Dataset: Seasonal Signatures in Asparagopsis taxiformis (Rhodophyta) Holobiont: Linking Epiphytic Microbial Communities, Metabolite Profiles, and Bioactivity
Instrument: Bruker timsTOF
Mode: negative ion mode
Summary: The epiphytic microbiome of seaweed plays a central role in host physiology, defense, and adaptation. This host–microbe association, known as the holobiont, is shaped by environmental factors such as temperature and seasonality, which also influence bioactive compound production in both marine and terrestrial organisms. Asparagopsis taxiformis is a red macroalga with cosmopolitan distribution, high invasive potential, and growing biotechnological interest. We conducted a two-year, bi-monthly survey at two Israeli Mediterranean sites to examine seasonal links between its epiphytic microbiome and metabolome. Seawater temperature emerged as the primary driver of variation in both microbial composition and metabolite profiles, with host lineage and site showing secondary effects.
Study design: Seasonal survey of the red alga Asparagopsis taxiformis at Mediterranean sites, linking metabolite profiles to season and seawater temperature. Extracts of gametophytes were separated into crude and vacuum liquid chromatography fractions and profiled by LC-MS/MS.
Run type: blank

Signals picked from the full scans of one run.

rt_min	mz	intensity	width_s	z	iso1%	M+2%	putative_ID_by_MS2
0.43	136.892	3.2e3	6	-	-	-
0.45	119.947	1.6e4	4	-	-	-
0.45	134.895	1.0e4	5	-	-	-
0.49	116.972	2.8e3	9	-	-	-
0.49	246.898	2.6e3	10	-	-	-
0.51	249.126	7.6e3	5	-	-	-
0.51	186.114	6.4e3	5	-	-	-
0.51	118.952	3.9e3	11	-	-	-
0.51	506.832	3.8e3	7	-	-	-
0.51	219.992	3.6e3	8	-	-	-
0.51	120.066	3.5e3	8	-	-	-
0.51	352.862	3.1e3	8	-	-	-
0.51	458.827	2.8e3	9	-	-	-
0.51	612.797	2.6e3	5	-	-	-
0.51	392.855	2.5e3	6	-	-	-
0.51	286.890	2.3e3	11	-	-	-
0.51	100.933	2.0e3	5	-	-	-
0.51	367.882	1.9e3	8	-	-	-
0.51	144.965	1.8e3	11	-	-	-
0.53	400.868	1.2e4	10	-	-	-
0.53	294.904	7.9e3	18	-	-	-
0.53	206.950	7.8e3	30	-	-	-
0.53	440.860	6.1e3	8	-	-	-
0.53	239.078	3.5e3	7	-	-	-
0.53	347.886	2.6e3	7	-	-	-
0.53	162.960	2.4e3	42	-	-	-
0.53	564.792	2.0e3	8	-	-	-
0.53	416.841	1.9e3	21	-	-	-
0.56	334.896	1.2e4	13	-	-	-
0.56	228.932	1.0e4	25	-	-	-
0.56	350.869	2.3e3	23	-	-	-
0.56	500.814	2.0e3	13	-	-	-
0.56	436.843	1.8e3	12	-	-	-
0.57	188.939	1.4e4	30	-	-	-
0.57	114.934	2.6e3	71	-	-	-
0.59	312.914	5.0e3	21	-	-	-
0.59	140.978	2.3e3	32	-	-	-
0.59	434.846	1.8e3	21	-	-	-
0.61	122.967	4.3e3	35	-	-	-
0.61	370.872	2.1e3	38	-	-	-
0.64	264.908	2.5e3	44	-	-	-
0.64	176.895	2.2e3	125	-	-	-
0.68	158.944	1.7e3	27	-	-	-
0.88	194.906	1.6e4	297	-	-	-
0.88	224.916	2.5e3	61	-	-	-
0.99	195.906	2.6e3	105	-	-	-
1.11	154.947	1.7e3	81	-	-	-
1.12	272.883	3.0e3	82	-	-	-
1.12	172.958	1.7e3	45	-	-	-
2.00	114.934	1.8e3	16	-	-	-
2.31	201.025	2.5e3	201	-	-	-
3.13	154.947	1.7e3	39	-	-	-
4.18	264.908	1.9e3	153	-	-	-
4.30	420.187	3.7e3	7	-	-	-
4.52	134.923	1.7e3	51	-	-	-
4.57	370.873	1.7e3	77	-	-	-
4.64	288.887	1.9e3	97	-	-	-
4.71	272.883	1.8e3	41	-	-	-
4.90	118.952	1.8e3	87	-	-	-
4.97	222.915	3.7e3	254	-	-	-
5.07	182.989	1.8e3	22	-	-	-
5.16	299.044	3.3e3	28	-	-	-
5.21	224.916	1.8e3	22	-	-	-
5.25	240.079	5.4e3	32	-	-	-
5.26	241.075	2.6e3	34	-	-	-
5.26	341.045	1.8e3	22	-	-	-
5.28	261.060	6.3e3	30	-	-	-
5.28	407.016	2.1e3	32	-	-	-
5.34	221.067	5.6e3	29	-	-	-
5.38	301.052	3.3e3	29	-	-	-
5.38	339.003	1.9e3	24	-	-	-
5.40	239.078	3.3e4	33	-	-	-
5.42	418.199	1.7e5	10	1	23	4
5.42	440.181	1.0e4	8	1	26	-
5.42	480.174	4.3e3	8	-	-	-
5.42	522.184	2.3e3	6	-	-	-
5.42	586.138	2.2e3	5	-	-	-
5.44	157.123	1.3e4	10	-	-	-
5.44	524.164	2.0e3	6	-	-	-
5.44	454.176	1.9e3	6	-	-	-
5.48	293.176	1.5e5	6	1	19	2	C17H25O4-
5.48	236.105	4.4e4	6	1	14	-
5.48	221.154	2.6e4	7	1	18	-
5.48	315.158	9.7e3	7	1	15	-
5.50	220.147	1.4e4	7	-	-	-
5.50	355.150	4.9e3	6	-	-	-
5.50	461.114	3.7e3	6	-	-	-
5.50	567.079	2.5e3	6	-	-	-
5.50	377.158	2.5e3	5	-	-	-
5.50	527.086	2.4e3	5	-	-	-
5.50	421.122	2.2e3	5	-	-	-
5.56	309.171	3.3e3	15	-	-	-
5.70	100.986	7.8e3	128	-	-	-
5.71	288.888	1.9e3	167	-	-	-
5.73	364.875	1.8e3	65	-	-	-
5.78	394.851	3.2e3	206	-	-	-
5.92	367.883	2.6e3	82	-	-	-
5.94	417.859	1.8e3	80	-	-	-
5.99	328.880	3.6e3	202	-	-	-
6.01	162.960	4.7e3	191	-	-	-
6.06	144.975	9.1e3	106	-	-	-
6.06	171.139	3.8e3	9	-	-	-
6.06	434.852	2.9e3	113	-	-	-
6.09	246.942	2.4e3	197	-	-	-
6.11	228.932	1.9e4	205	-	-	-
6.11	209.155	3.8e3	10	-	-	-
6.11	347.886	2.6e3	96	-	-	-
6.13	350.870	4.7e3	123	-	-	-
6.16	376.907	2.3e3	137	-	-	-
6.18	204.913	4.2e3	194	-	-	-
6.18	277.180	1.7e3	4	-	-	-
6.23	312.914	9.7e3	181	-	-	-
6.23	206.155	5.9e3	7	-	-	-
6.27	116.928	4.7e4	198	-	-	-
6.27	235.121	4.3e4	6	1	13	-
6.27	221.155	2.8e4	6	1	15	-
6.27	292.192	1.9e4	6	1	22	-	C17H26NO3-
6.27	117.929	6.3e3	153	-	-	-
6.27	506.832	4.3e3	104	-	-	-
6.27	352.213	3.9e3	5	-	-	-
6.27	328.168	3.7e3	6	-	-	-
6.27	114.934	3.2e3	104	-	-	-
6.27	244.875	2.6e3	152	-	-	-
6.27	458.827	2.0e3	140	-	-	-
6.27	500.815	2.0e3	88	-	-	-
6.27	118.927	1.9e3	82	-	-	-
6.29	220.147	2.9e3	9	-	-	-
6.29	204.971	2.0e3	194	-	-	-
6.31	400.868	1.6e4	118	-	-	-
6.33	440.860	6.8e3	115	-	-	-
6.33	310.878	3.8e3	144	-	-	-
6.33	166.957	2.1e3	163	-	-	-
6.33	178.903	1.7e3	95	-	-	-
6.35	206.950	1.3e4	210	-	-	-
6.35	223.028	2.8e3	4	-	-	-
6.35	546.824	2.1e3	99	-	-	-
6.35	384.876	2.1e3	41	-	-	-
6.36	416.899	1.9e3	96	-	-	-
6.38	612.796	2.7e3	111	-	-	-
6.40	184.968	2.0e3	148	-	-	-
6.42	416.841	4.0e3	118	-	-	-
6.42	264.908	1.8e3	87	-	-	-
6.43	456.834	2.9e3	112	-	-	-
6.45	188.939	2.8e4	208	-	-	-
6.45	294.904	1.4e4	181	-	-	-
6.45	284.867	1.7e3	45	-	-	-
6.47	122.968	1.0e4	196	-	-	-
6.54	277.184	2.4e4	12	1	20	-
6.56	244.906	3.6e3	136	-	-	-
6.61	334.896	1.9e4	139	-	-	-
6.65	270.942	2.3e3	226	-	-	-
6.66	544.966	1.3e4	6	-	-	-
6.66	480.970	4.9e3	5	-	-	-
6.70	297.153	6.7e3	11	-	-	-
6.72	265.148	1.6e4	7	1	13	-
6.74	310.935	2.4e3	150	-	-	-
6.77	138.910	2.2e3	107	-	-	-
6.79	291.200	2.0e4	11	1	21	-
6.79	140.978	5.1e3	195	-	-	-
6.88	118.927	1.8e3	30	-	-	-
6.90	594.963	5.3e3	5	-	-	-
6.95	311.168	2.5e4	10	1	20	-
7.01	274.181	1.2e4	7	1	23	-
7.01	309.174	8.2e3	7	-	-	-
7.01	328.882	2.2e3	37	-	-	-
7.03	199.170	7.4e3	8	-	-	-
7.05	305.216	1.1e4	12	1	20	-
7.13	353.201	5.1e3	5	-	-	-
7.17	359.262	1.9e3	24	-	-	-
7.19	392.855	2.8e3	126	-	-	-
7.19	471.141	1.8e3	7	-	-	-
7.21	325.184	4.1e4	10	1	18	6
7.21	397.227	2.3e3	5	-	-	-
7.26	293.179	1.8e4	7	1	18	-
7.28	319.231	2.7e3	13	-	-	-
7.40	485.282	4.3e3	4	-	-	-
7.40	225.186	3.8e3	5	-	-	-
7.46	339.200	6.3e4	9	1	21	5
7.46	379.192	3.2e3	7	-	-	-
7.46	485.156	2.8e3	8	-	-	-
7.46	463.174	2.1e3	8	-	-	-
7.48	435.311	3.7e3	5	-	-	-
7.51	653.301	6.7e3	7	1	34	-
7.51	213.186	3.8e3	8	-	-	-
7.53	449.327	4.5e3	7	-	-	-
7.55	337.205	1.5e4	6	-	-	-
7.57	354.860	1.7e3	74	-	-	-
7.60	118.952	3.8e3	132	-	-	-
7.60	369.301	3.4e3	9	-	-	-
7.65	352.863	4.6e3	133	-	-	-
7.67	381.232	9.2e3	6	1	23	-
7.69	473.283	2.4e4	6	1	38	-
7.69	297.243	2.0e3	24	-	-	-
7.71	371.317	3.6e3	8	-	-	-
7.76	425.258	6.9e3	5	-	-	-
7.78	321.211	6.5e3	5	-	-	-
7.82	246.898	4.4e3	131	-	-	-
7.82	469.284	4.4e3	5	-	-	-
7.82	263.165	2.3e3	7	-	-	-
7.87	239.201	8.6e3	7	-	-	-
7.87	233.155	3.0e3	6	-	-	-
7.87	313.274	2.0e3	4	-	-	-
7.89	255.233	7.7e4	10	1	18	-
7.97	120.949	1.8e3	40	-	-	-
7.98	227.202	1.1e5	7	1	15	-
7.98	286.891	3.7e3	111	-	-	-
8.00	248.895	1.9e3	88	-	-	-
8.06	180.926	2.9e3	111	-	-	-
8.11	250.145	3.4e3	5	-	-	-
8.13	535.211	2.9e3	63	-	-	-
8.15	156.955	1.8e3	105	-	-	-
8.16	469.236	3.4e3	125	-	-	-
8.16	134.973	3.3e3	95	-	-	-
8.20	419.316	1.7e3	4	-	-	-
8.28	205.160	1.8e5	7	1	15	-	C14H21O-
8.30	281.249	1.9e4	13	1	24	-
8.32	253.217	1.6e5	7	1	17	-
8.32	443.141	2.7e3	47	-	-	-
8.35	119.947	1.7e3	26	-	-	-
8.39	433.332	2.2e3	6	-	-	-
8.47	241.217	1.4e5	8	1	17	-
8.49	343.267	3.4e3	208	-	-	-
8.52	429.247	6.6e3	74	1	33	-
8.52	487.204	2.9e3	56	-	-	-
8.54	353.306	4.1e4	8	1	24	-
8.54	279.233	1.2e4	17	1	26	-
8.57	284.260	2.8e3	75	-	-	-
8.59	433.332	3.1e3	7	-	-	-
8.59	327.179	2.1e3	61	-	-	-
8.61	489.268	3.3e3	67	-	-	-
8.61	403.288	1.8e3	60	-	-	-
8.66	468.232	2.4e3	83	-	-	-
8.72	465.224	6.7e3	67	-	-	-
8.72	369.280	1.9e3	69	-	-	-
8.75	484.305	9.0e3	7	-	-	-
8.75	365.218	2.8e3	23	-	-	-
8.78	351.291	2.3e4	8	1	22	-
8.78	267.233	1.9e4	11	1	18	-
8.81	467.230	6.3e3	84	-	-	-
8.81	341.270	4.1e3	6	-	-	-
8.81	116.972	3.8e3	113	-	-	-
8.81	681.321	1.8e3	45	-	-	-
8.83	527.205	3.8e3	93	-	-	-
8.83	526.212	2.1e3	91	-	-	-
8.83	172.843	1.8e3	23	-	-	-
8.86	534.302	7.0e3	6	-	-	-
8.86	172.958	3.2e3	95	-	-	-
8.86	523.183	1.7e3	31	-	-	-
8.88	521.219	3.7e3	56	-	-	-
8.88	466.226	2.3e3	55	-	-	-
8.88	489.191	1.8e3	42	-	-	-
8.90	496.282	2.4e3	44	-	-	-
8.90	702.330	1.9e3	49	-	-	-
8.93	680.317	5.0e3	46	-	-	-
8.93	476.275	3.2e3	46	-	-	-
8.93	517.290	2.0e3	37	-	-	-
8.95	255.233	2.0e6	8	1	17	2
8.95	585.528	2.6e4	8	1	44	15
8.95	313.192	7.0e3	8	-	-	-
8.95	323.220	6.2e3	8	-	-	-
8.95	295.226	4.9e3	8	-	-	-
8.95	561.437	4.7e3	8	-	-	-
8.95	337.236	4.6e3	8	-	-	-
8.95	411.257	4.3e3	103	-	-	-
8.95	663.504	4.2e3	8	-	-	-
8.95	729.625	3.9e3	9	-	-	-
8.95	355.212	3.5e3	6	-	-	-
8.95	523.216	2.6e3	58	-	-	-
8.95	373.203	2.3e3	6	-	-	-
8.95	603.188	2.0e3	52	-	-	-
8.95	355.321	1.8e3	6	-	-	-
8.98	525.211	4.9e3	79	-	-	-
8.98	471.223	2.8e3	85	-	-	-
9.01	314.893	1.8e3	50	-	-	-
9.04	152.884	3.5e3	45	-	-	-
9.04	425.185	2.1e3	49	-	-	-
9.09	150.887	3.8e3	48	-	-	-
9.15	281.249	3.3e5	9	1	21	-
9.15	444.244	3.6e4	63	-	-	-
9.15	611.544	6.1e3	9	1	46	-
9.18	446.241	1.6e4	60	-	-	-
9.18	295.264	1.0e4	16	1	26	-
9.24	127.001	2.0e3	70	-	-	-
9.28	443.242	1.2e5	65	-	-	-
9.28	297.243	1.8e3	67	-	-	-
9.31	269.249	2.3e5	17	1	19	2
9.31	599.544	5.4e3	19	1	51	-
9.34	445.239	5.6e4	63	-	-	-
9.37	108.902	1.7e3	47	-	-	-
9.43	345.283	1.9e3	111	-	-	-
9.46	407.265	1.5e5	66	1	29	11
9.46	467.286	4.5e4	57	1	33	12
9.46	652.287	2.3e3	9	-	-	-
9.49	453.271	3.3e4	40	1	32	13
9.49	658.277	1.6e4	13	-	-	-
9.49	672.293	1.2e4	13	-	-	-
9.49	447.236	7.7e3	74	1	38	-
9.49	239.060	5.5e3	7	-	-	-
9.49	653.535	2.8e3	69	-	-	-
9.49	648.248	2.8e3	9	-	-	-
9.55	297.279	4.1e3	23	-	-	-
9.55	717.534	3.4e3	52	1	50	-
9.55	720.295	2.9e3	9	-	-	-
9.55	693.489	2.5e3	65	-	-	-
9.55	328.286	2.1e3	7	-	-	-
9.55	242.177	1.9e3	9	-	-	-
9.59	703.520	2.4e3	82	1	47	-
9.65	457.258	2.5e3	96	-	-	-
9.68	295.264	9.1e4	13	1	21	-
9.68	381.373	6.8e3	26	1	27	-
9.68	625.558	2.4e3	11	-	-	-
9.71	339.327	1.7e4	13	1	23	-
9.71	563.248	2.9e3	66	1	40	57
9.74	686.307	2.8e5	17	1	30	6
9.74	700.323	1.6e5	17	1	32	6
9.74	516.287	2.6e4	17	1	29	-
9.74	676.278	2.6e4	17	1	34	34
9.74	640.302	1.9e4	17	1	31	-
9.74	476.275	1.1e4	17	1	31	-
9.74	556.300	9.2e3	15	1	30	-
9.74	680.317	7.5e3	15	1	35	-
9.74	405.036	6.3e3	17	-	-	-
9.74	666.301	4.5e3	17	1	45	-
9.74	536.294	3.7e3	17	-	-	-
9.74	305.003	3.6e3	17	-	-	-
9.74	560.277	2.0e3	13	-	-	-
9.74	456.270	1.8e3	32	-	-	-
9.77	496.281	1.0e4	17	1	30	-
9.77	391.021	6.6e3	17	-	-	-
9.77	345.016	3.0e3	17	-	-	-
9.77	645.472	2.3e3	23	-	-	-
9.77	471.273	2.2e3	81	-	-	-
9.81	658.277	3.2e4	11	1	30	-
9.81	672.292	2.0e4	11	1	28	-
9.81	332.296	6.4e3	19	-	-	-
9.81	648.248	2.9e3	13	-	-	-
9.84	488.257	4.1e3	13	-	-	-
9.84	612.271	3.3e3	11	-	-	-
9.87	695.488	2.9e3	15	-	-	-
9.87	435.296	2.4e3	137	-	-	-
9.87	777.549	2.2e3	9	-	-	-
9.87	740.567	2.2e3	9	-	-	-
9.87	800.587	1.8e3	8	-	-	-
9.93	283.264	5.5e5	8	1	19	2
9.93	613.559	1.6e4	8	1	48	-
9.99	182.989	4.1e3	196	-	-	-
9.99	479.374	3.9e3	11	-	-	-
10.03	442.264	3.6e3	73	-	-	-
10.06	239.060	2.4e3	11	-	-	-
10.06	309.279	2.1e3	7	-	-	-
10.09	367.358	4.6e3	21	1	29	-
10.09	216.833	4.0e3	131	-	-	-
10.09	517.263	2.0e3	15	-	-	-
10.12	112.986	2.3e4	150	-	-	-
10.12	351.203	4.3e3	125	-	-	-
10.12	626.271	3.5e3	13	-	-	-
10.15	313.078	6.5e3	9	-	-	-
10.15	815.543	4.3e3	21	1	53	43
10.15	776.544	4.2e3	11	-	-	-
10.15	165.041	3.0e3	8	-	-	-
10.15	800.588	2.4e3	8	-	-	-
10.15	740.566	2.4e3	8	-	-	-
10.18	720.293	5.9e3	9	-	-	-
10.18	561.449	4.9e3	15	1	40	-
10.18	839.587	4.0e3	17	1	53	-
10.18	328.286	3.7e3	9	-	-	-
10.18	825.571	2.4e3	21	-	-	-
10.21	451.293	1.4e4	101	1	30	-
10.21	465.307	4.5e3	64	1	37	-
10.21	555.266	2.7e3	115	-	-	-
10.25	405.286	1.2e4	66	1	30	-
10.25	441.262	1.1e4	73	-	-	-
10.25	832.322	7.0e3	43	1	35	-
10.25	456.273	3.3e3	9	-	-	-
10.28	375.293	1.0e5	73	1	27	6
10.28	390.312	7.5e4	83	1	23	-
10.31	395.389	6.4e3	32	1	35	-
10.31	689.317	1.9e3	30	-	-	-
10.34	686.308	1.5e5	15	1	31	-
10.34	700.323	7.8e4	15	1	33	-
10.34	676.278	1.9e4	17	1	32	36
10.34	332.295	4.3e3	15	-	-	-
10.34	405.036	4.3e3	13	-	-	-
10.37	389.309	2.7e5	83	-	-	-
10.37	391.021	4.3e3	17	-	-	-
10.37	818.307	3.9e3	43	-	-	-
10.37	367.262	3.4e3	64	-	-	-
10.40	411.169	2.1e3	115	-	-	-
10.43	522.392	1.1e4	103	-	-	-
10.43	468.234	2.1e3	70	-	-	-
10.43	144.965	2.1e3	159	-	-	-
10.47	519.390	3.2e5	101	1	40	-
10.47	366.267	2.4e3	57	-	-	-
10.50	218.831	1.9e3	96	-	-	-
10.53	668.316	1.2e4	11	1	29	-
10.53	682.332	7.0e3	19	1	36	-
10.53	663.487	4.8e3	102	-	-	-
10.53	392.311	3.7e3	85	-	-	-
10.53	791.542	2.9e3	80	-	-	-
10.53	545.209	2.0e3	19	-	-	-
